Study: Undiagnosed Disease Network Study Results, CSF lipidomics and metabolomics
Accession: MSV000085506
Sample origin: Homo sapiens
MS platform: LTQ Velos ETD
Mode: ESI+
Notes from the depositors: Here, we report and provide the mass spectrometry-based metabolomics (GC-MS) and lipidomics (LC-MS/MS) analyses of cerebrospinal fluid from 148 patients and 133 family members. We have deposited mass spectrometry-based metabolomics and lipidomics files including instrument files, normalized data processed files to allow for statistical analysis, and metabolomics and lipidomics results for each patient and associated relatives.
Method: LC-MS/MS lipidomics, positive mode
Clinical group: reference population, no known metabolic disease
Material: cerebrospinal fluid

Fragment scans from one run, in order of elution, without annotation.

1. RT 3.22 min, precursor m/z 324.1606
250.2421[3]
260.1578[4]
263.1638[9]
264.1477[5]
265.1880[5]
278.2936[4]
280.2791[3]
289.1758[3]
291.1292[100]
292.1775[12]
294.1604[6]
296.1964[5]
306.1820[29]
307.1624[11]

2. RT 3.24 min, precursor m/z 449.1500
165.0314[2]
181.0630[4]
260.9931[7]
269.1306[9]
337.0244[37]
353.1872[6]
371.1992[5]
393.0875[100]
399.1482[3]

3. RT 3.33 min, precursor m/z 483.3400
102.0915[2]
183.0421[11]
184.1700[46]
189.0316[6]
245.0943[41]
285.1812[5]
301.1570[17]
383.2198[3]
385.2706[100]
401.2098[16]
409.1181[3]
419.2203[10]
447.1700[4]

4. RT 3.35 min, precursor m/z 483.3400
184.2379[8]
245.1533[5]
301.1844[4]
383.1911[5]
385.2213[100]
401.2276[18]
419.2087[32]
420.1959[3]
423.0406[5]
425.2708[3]
427.0829[6]
447.2430[9]
465.1357[35]
466.1496[5]

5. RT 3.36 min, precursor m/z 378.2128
91.0402[34]
97.0652[72]
99.0443[100]
109.1003[36]
110.1109[31]
115.0753[57]
117.0094[52]
279.9463[31]
281.1416[36]
318.1472[38]
326.0804[41]
332.2443[37]

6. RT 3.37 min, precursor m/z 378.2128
99.0096[19]
101.0517[13]
113.0473[21]
115.1295[13]
123.0954[17]
157.0881[24]
318.2122[26]
320.2054[13]
334.1736[14]
342.1192[15]
343.0983[35]
346.3632[51]
360.1752[100]
361.1271[62]

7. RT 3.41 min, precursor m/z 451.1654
331.1074[5]
387.1392[50]
395.0522[100]
433.0944[47]

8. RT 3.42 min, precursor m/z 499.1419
189.0317[26]
198.9928[20]
245.0945[35]
387.0170[32]
443.0797[100]
499.1422[9]

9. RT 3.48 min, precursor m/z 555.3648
166.1504[5]
216.0791[17]
298.1587[81]
298.7888[2]
341.2264[23]
416.2865[3]
423.3077[100]

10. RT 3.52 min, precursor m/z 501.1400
102.0913[4]
189.0316[27]
200.9895[21]
245.0944[34]
389.0141[32]
401.2654[3]
444.0820[4]
445.0772[100]

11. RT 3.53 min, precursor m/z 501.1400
401.3322[3]
443.2951[2]
444.1626[3]
445.0307[100]
483.1100[4]
484.3098[2]

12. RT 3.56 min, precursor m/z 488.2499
123.1075[6]
159.0673[3]
216.1212[87]
234.0776[3]
274.1288[100]
298.1830[7]
356.2198[5]
471.3361[7]

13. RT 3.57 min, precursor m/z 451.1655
331.0780[4]
377.0039[2]
387.1385[49]
395.0683[100]
433.0833[45]

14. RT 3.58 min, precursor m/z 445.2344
121.1006[4]
157.1032[3]
189.0316[6]
200.9909[3]
245.0966[4]
253.1954[28]
271.2063[100]
313.1671[4]
339.3210[3]
389.0115[5]
403.4445[3]
409.2738[5]
422.0475[3]
427.2932[4]

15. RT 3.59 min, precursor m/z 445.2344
271.2325[100]
283.1513[4]
313.1704[7]
357.2763[4]
385.2096[10]
387.1566[4]
389.1518[7]
399.2907[25]
401.1772[5]
409.3569[11]
413.2246[5]
427.2464[54]
428.3091[31]
429.1165[27]

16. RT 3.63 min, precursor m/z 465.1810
331.1534[4]
377.1286[3]
387.2021[63]
409.1056[69]
433.1835[100]

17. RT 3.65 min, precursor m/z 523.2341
391.2673[4]
407.2362[3]
423.2186[5]
433.1045[4]
435.2406[7]
449.2873[3]
450.4988[4]
461.3644[4]
463.1165[28]
465.1456[100]
479.0704[4]
491.2244[5]
505.1857[36]
506.2289[16]

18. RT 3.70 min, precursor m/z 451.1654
331.1493[4]
377.0845[2]
387.2000[52]
395.1036[100]
433.1687[47]

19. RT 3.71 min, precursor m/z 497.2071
197.0108[13]
301.0924[3]
401.1880[44]
409.1161[2]
419.1538[100]
419.7574[3]
441.1113[5]
447.1314[23]
465.1284[60]
479.1688[29]

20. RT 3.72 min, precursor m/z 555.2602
197.0581[56]
216.1231[45]
239.0466[71]
245.0935[36]
298.2009[51]
301.1577[43]
341.2375[21]
401.2092[61]
419.2160[55]
423.0021[100]
423.3267[22]
447.1772[22]
495.1181[31]
499.0357[55]

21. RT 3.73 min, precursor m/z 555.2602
298.2145[3]
423.2073[5]
425.2192[2]
467.2906[2]
495.2234[10]
497.1670[100]
499.0899[7]
537.2896[6]
538.1612[2]
546.8286[2]

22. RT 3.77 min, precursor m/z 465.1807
331.1374[4]
377.0889[3]
387.1925[62]
409.1017[42]
433.1606[100]

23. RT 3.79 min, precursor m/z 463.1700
275.0088[17]
351.0402[21]
407.1031[100]
463.1660[35]

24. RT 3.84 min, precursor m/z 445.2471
255.2283[7]
271.2242[100]
285.1955[6]
297.1194[9]
338.3363[6]
385.1780[16]
389.1532[6]
399.2627[37]
401.2070[7]
409.2545[26]
426.1448[7]
427.2588[93]
428.2909[50]
429.0787[18]

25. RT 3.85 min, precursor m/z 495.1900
369.1668[13]
439.0853[100]
439.7847[4]

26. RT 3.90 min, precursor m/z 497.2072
197.0503[13]
301.1221[2]
401.1810[39]
419.1783[100]
440.1163[2]
441.1187[7]
447.1328[23]
465.1317[59]
479.1766[28]

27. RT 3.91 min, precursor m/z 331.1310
83.0648[10]
101.0546[4]
175.0229[67]
180.9801[6]
227.0193[9]
231.0327[44]
252.9968[2]
275.0456[100]
301.1898[3]
313.0679[8]

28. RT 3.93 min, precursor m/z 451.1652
331.1679[4]
387.1642[53]
395.0856[100]
433.1372[44]

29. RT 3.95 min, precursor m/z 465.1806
331.1617[4]
377.1003[3]
387.1855[66]
409.0924[50]
433.1205[100]
433.7564[2]

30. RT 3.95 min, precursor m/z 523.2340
279.3167[3]
435.4812[3]
461.3001[3]
463.2338[6]
465.1302[100]
487.3815[4]
488.2202[2]
505.4351[10]
506.3623[6]

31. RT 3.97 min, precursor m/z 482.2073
401.1241[2]
419.2647[3]
426.1336[2]
440.0310[3]
464.4518[11]
465.1646[100]
465.7942[4]

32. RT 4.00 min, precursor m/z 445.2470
146.0656[8]
157.1382[6]
291.1027[5]
315.2961[6]
330.0442[11]
385.1964[8]
387.9524[6]
399.4709[9]
404.1583[9]
417.4382[8]
426.7428[13]
427.3953[62]
428.3864[100]
429.1952[33]

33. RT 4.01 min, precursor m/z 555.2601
216.0679[2]
298.1699[6]
323.2881[4]
423.2668[3]
495.1974[4]
497.1759[100]
499.0199[15]
537.2365[6]

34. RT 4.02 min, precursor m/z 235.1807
86.1027[100]
177.0682[2]
217.1469[15]

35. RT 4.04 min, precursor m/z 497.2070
197.0662[14]
301.1350[2]
401.2229[44]
419.2136[100]
419.8564[3]
441.1623[6]
447.1817[24]
465.1766[60]
479.2289[28]

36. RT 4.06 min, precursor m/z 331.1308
83.0707[11]
101.0291[4]
175.0102[72]
181.0123[9]
227.0086[9]
231.0574[44]
275.0440[100]
301.1310[3]
313.1168[6]

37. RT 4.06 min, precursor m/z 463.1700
275.0088[14]
351.0402[21]
407.1031[100]
463.1661[36]

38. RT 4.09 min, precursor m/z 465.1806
331.1514[4]
377.1113[3]
387.1856[63]
409.0714[46]
433.1316[100]
433.7424[2]

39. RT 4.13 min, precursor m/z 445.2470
127.1109[22]
136.9977[29]
313.0835[30]
325.3864[38]
357.1123[21]
363.2757[21]
385.3297[56]
387.2947[58]
389.1375[53]
400.3109[42]
409.2762[33]
427.2113[100]
428.2218[82]
429.2086[33]

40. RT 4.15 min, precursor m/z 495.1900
369.1624[12]
439.1042[100]

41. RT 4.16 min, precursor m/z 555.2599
167.9702[16]
197.0576[72]
239.0457[42]
245.0945[92]
246.7475[15]
260.9958[19]
301.1577[49]
367.2113[16]
401.2104[100]
419.2193[64]
423.0021[67]
495.1194[24]
497.2076[21]
499.0353[34]

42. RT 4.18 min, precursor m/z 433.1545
147.0315[2]
321.0487[20]
347.1224[5]
377.0762[100]
377.7473[3]
387.2368[4]
388.2015[5]

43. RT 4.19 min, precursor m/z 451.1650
331.1218[4]
387.1654[53]
395.0446[100]
395.6737[2]
433.1125[45]
434.0956[5]

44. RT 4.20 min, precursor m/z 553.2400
381.1017[2]
425.0886[3]
465.3130[12]
466.2338[9]
475.3285[2]
493.0823[9]
494.4489[8]
495.1858[100]
521.1863[3]
534.5283[3]
535.2751[8]
544.1664[2]
545.0346[3]

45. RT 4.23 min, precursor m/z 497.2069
197.0470[13]
301.1462[2]
401.2086[44]
419.1881[100]
440.1452[2]
441.1203[6]
447.1493[22]
465.1440[57]
479.1663[25]

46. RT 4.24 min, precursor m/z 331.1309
83.0881[10]
175.0190[69]
181.0585[8]
227.0363[9]
231.1109[44]
275.0668[100]
313.1780[4]

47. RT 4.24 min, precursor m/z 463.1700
275.0085[13]
351.0399[20]
407.1027[100]
463.1655[31]

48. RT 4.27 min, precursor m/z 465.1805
331.1392[4]
377.1062[2]
387.2025[64]
409.1346[63]
433.1331[100]
433.8573[2]

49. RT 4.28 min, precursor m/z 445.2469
205.1983[24]
245.1573[20]
267.1775[19]
278.1220[19]
291.0481[32]
319.1119[26]
329.1489[27]
388.0190[49]
389.1645[73]
416.2415[24]
427.1946[37]
428.4123[74]
429.2032[100]
443.1982[30]

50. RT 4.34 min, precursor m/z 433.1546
147.0180[2]
320.9976[19]
347.0815[5]
377.0591[100]
387.1452[3]
388.1697[3]
396.2796[2]
414.2940[3]

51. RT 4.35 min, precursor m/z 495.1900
369.1689[12]
439.0900[100]
439.8499[3]

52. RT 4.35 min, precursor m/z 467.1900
331.1310[24]
332.1347[48]
333.1366[86]
371.1889[16]
378.0952[18]
379.0978[38]
388.1979[12]
389.1998[51]
410.1211[8]
411.1245[20]
434.1583[25]
435.1605[100]
449.1766[8]
467.1860[25]

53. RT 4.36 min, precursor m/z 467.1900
332.1447[3]
378.1405[3]
387.3217[10]
388.2398[63]
389.2230[35]
409.1568[8]
410.1515[34]
411.1379[17]
433.3727[12]
434.2018[100]
435.1428[55]

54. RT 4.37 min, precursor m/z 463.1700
275.0086[9]
351.0399[18]
407.1028[100]
463.1658[26]

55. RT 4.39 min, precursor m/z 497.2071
197.0761[14]
301.1716[2]
371.2313[2]
401.2227[48]
419.1949[100]
440.2238[3]
441.1718[10]
447.2005[24]
465.1953[60]
466.1559[2]
479.2477[28]

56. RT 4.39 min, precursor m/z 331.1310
83.0432[11]
101.1316[4]
174.9964[65]
181.0452[8]
227.0060[8]
231.0410[42]
275.0258[100]
313.1255[4]

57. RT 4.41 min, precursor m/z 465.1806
331.1502[4]
377.0681[2]
387.1925[64]
409.1138[26]
433.1389[100]
433.8421[3]

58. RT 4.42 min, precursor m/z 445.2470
195.1133[23]
197.0284[25]
283.0381[25]
313.2914[49]
325.7707[24]
328.2135[28]
329.2534[48]
379.9373[47]
413.0461[42]
417.1551[44]
427.2298[45]
428.0885[100]
429.1415[50]
430.1767[83]

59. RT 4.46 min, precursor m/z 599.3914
159.0142[5]
166.1837[4]
184.1118[61]
202.0041[4]
216.1057[62]
242.0930[3]
298.1563[100]
302.2005[27]
385.2313[28]
416.2209[5]
459.2367[6]
467.2977[36]
499.2629[72]
500.2419[3]

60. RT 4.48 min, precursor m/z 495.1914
369.2168[13]
439.1586[100]
440.1292[2]
